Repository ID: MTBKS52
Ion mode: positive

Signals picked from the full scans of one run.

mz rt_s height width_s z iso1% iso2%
186.956 299 2.5e1 7 - - -
595.168 299 8.7e1 6 - - -
624.275 300 2.4e1 8 - - -
700.184 300 7.0e1 3 - - -
189.093 301 3.2e1 3 - - -
438.104 301 6.6e1 3 - - -
569.814 301 5.1e1 3 - - -
209.154 302 6.2e1 3 - - -
515.186 302 4.2e1 4 - - -
565.152 302 3.3e1 21 - - -
661.172 302 7.4e1 2 - - -
596.276 302 2.6e1 3 - - -
701.171 303 6.8e1 5 - - -
237.114 303 2.5e1 4 - - -
1330.280 303 2.2e1 3 - - -
545.196 303 3.9e1 2 - - -
656.177 303 2.9e1 4 1 30 -
341.138 303 2.5e1 4 - - -
655.195 304 5.9e1 4 - - -
589.182 304 5.4e1 3 - - -
509.129 305 9.2e1 4 - - -
599.138 305 2.8e1 3 - - -
141.957 305 2.7e1 3 - - -
447.182 306 7.8e1 3 - - -
838.400 306 2.4e1 4 - - -
838.723 307 2.3e1 2 - - -
763.177 307 5.9e1 3 - - -
788.200 308 4.7e1 3 - - -
358.268 308 3.1e1 3 - - -
595.162 308 9.4e1 4 1 31 -
551.178 309 3.5e1 6 - - -
331.085 309 3.9e1 4 - - -
594.273 309 3.7e1 5 - - -
774.207 310 5.2e1 5 - - -
655.181 310 4.4e1 4 - - -
793.191 311 4.8e1 4 - - -
141.961 311 2.8e1 7 - - -
433.110 312 8.0e1 3 - - -
186.958 312 3.2e1 18 - - -
520.199 313 2.2e1 4 - - -
357.131 313 5.6e1 2 - - -
497.145 313 5.2e1 4 - - -
449.108 313 2.5e1 4 - - -
191.143 314 4.8e1 2 - - -
371.201 314 3.4e1 3 - - -
339.112 314 2.4e1 3 - - -
417.259 314 2.1e1 3 - - -
424.117 314 2.0e1 3 - - -
416.264 314 5.2e1 4 - - -
579.131 314 5.1e1 3 - - -
401.157 314 4.5e1 6 - - -
743.234 314 3.4e1 3 - - -
761.265 315 2.3e1 4 - - -
741.210 315 3.8e1 5 - - -
550.246 315 3.5e1 7 - - -
858.179 315 3.1e1 3 - - -
891.169 316 8.8e1 4 - - -
149.026 316 3.3e1 4 - - -
1530.294 317 7.3e1 3 1 93 -
771.224 317 5.0e1 3 1 63 -
1351.309 317 4.9e1 4 1 100 -
515.110 317 2.7e1 6 - - -
494.526 318 5.3e1 4 - - -
332.082 318 4.4e1 6 - - -
590.074 318 2.8e1 4 - - -
1533.319 318 2.6e1 4 - - -
757.188 318 6.3e1 4 - - -
493.666 318 4.2e1 2 - - -
1241.382 318 4.2e1 3 1 90 -
1970.518 318 3.7e1 3 - - -
1033.276 318 2.2e1 2 1 69 -
636.047 318 2.0e1 5 1 41 -
588.076 319 6.8e1 4 - - -
1017.252 319 3.5e1 4 - - -
593.055 319 2.8e1 3 - - -
509.127 319 3.1e1 7 - - -
633.085 319 3.0e1 3 - - -
565.162 319 2.9e1 4 - - -
214.181 320 8.9e1 3 - - -
301.066 320 2.1e1 2 - - -
943.122 320 2.8e1 4 - - -
763.382 321 6.2e1 3 - - -
133.101 321 8.8e1 3 - - -
416.263 321 7.6e1 4 - - -
351.067 321 5.4e1 3 - - -
209.156 321 5.1e1 2 - - -
137.095 321 4.4e1 3 - - -
409.165 321 2.8e1 3 - - -
815.213 323 2.9e1 4 - - -
835.265 324 6.8e1 4 1 58 42
520.233 324 7.6e1 7 - - -
449.111 326 3.9e1 4 - - -
801.237 326 2.3e1 3 - - -
186.957 327 3.2e1 9 - - -
491.113 328 3.9e1 4 - - -
712.211 328 2.4e1 5 - - -
741.205 330 6.9e1 4 - - -
141.960 330 2.8e1 5 - - -
830.230 330 2.7e1 3 - - -
515.118 331 5.2e1 4 - - -
